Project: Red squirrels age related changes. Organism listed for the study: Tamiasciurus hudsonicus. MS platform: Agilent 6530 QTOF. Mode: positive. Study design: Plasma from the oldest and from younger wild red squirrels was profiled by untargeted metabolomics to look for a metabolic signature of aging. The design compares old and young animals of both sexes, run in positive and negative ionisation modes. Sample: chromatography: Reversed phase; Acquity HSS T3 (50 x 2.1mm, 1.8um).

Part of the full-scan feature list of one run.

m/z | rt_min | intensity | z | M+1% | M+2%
355.701 | 3.54 | 1.2e4 | 2 | 39 | -
146.117 | 3.56 | 1.2e4 | - | - | -
100.112 | 3.56 | 4.8e3 | - | - | -
407.185 | 3.56 | 4.0e3 | 2 | 39 | -
479.210 | 3.61 | 5.1e3 | 2 | 37 | -
61.008 | 3.61 | 4.8e3 | - | - | -
573.300 | 3.63 | 1.4e4 | 1 | 32 | 7
574.300 | 3.63 | 4.0e3 | 1 | 25 | -
195.122 | 3.65 | 3.9e3 | - | - | -
217.105 | 3.66 | 1.7e4 | - | - | -
118.081 | 3.67 | 3.3e3 | - | - | -
147.059 | 3.68 | 5.6e3 | 1 | 10 | -
144.079 | 3.68 | 4.5e3 | - | - | -
133.079 | 3.68 | 4.2e3 | 1 | 17 | -
245.049 | 3.68 | 3.7e3 | - | - | -
159.092 | 3.69 | 1.1e4 | - | - | -
146.061 | 3.69 | 8.9e3 | - | - | -
161.086 | 3.69 | 6.8e3 | - | - | -
130.065 | 3.69 | 4.1e3 | - | - | -
433.164 | 3.69 | 3.7e3 | 1 | 31 | 40
431.170 | 3.69 | 3.1e3 | 1 | 38 | -
132.085 | 3.70 | 6.5e3 | - | - | -
243.054 | 3.70 | 5.5e3 | - | - | -
528.249 | 3.71 | 4.7e3 | - | - | -
785.452 | 3.71 | 3.7e3 | 1 | 46 | 18
393.229 | 3.71 | 3.0e3 | 2 | 52 | -
312.131 | 3.76 | 4.9e3 | 1 | 19 | -
317.694 | 3.76 | 3.4e3 | - | - | -
264.628 | 3.78 | 1.2e4 | 2 | 31 | -
139.073 | 3.85 | 1.6e4 | 1 | 10 | -
343.712 | 3.87 | 4.1e3 | 2 | 39 | -
343.714 | 3.88 | 3.5e3 | 2 | 46 | -
219.052 | 3.89 | 3.0e3 | - | - | -
59.050 | 3.90 | 8.1e3 | - | - | -
219.056 | 3.90 | 3.0e3 | - | - | -
135.102 | 3.91 | 3.9e3 | - | - | -
352.182 | 3.95 | 3.5e3 | 2 | 41 | -
118.086 | 3.96 | 3.7e3 | - | - | -
404.242 | 3.96 | 3.8e3 | 1 | 27 | -
312.185 | 4.05 | 3.1e3 | - | - | -
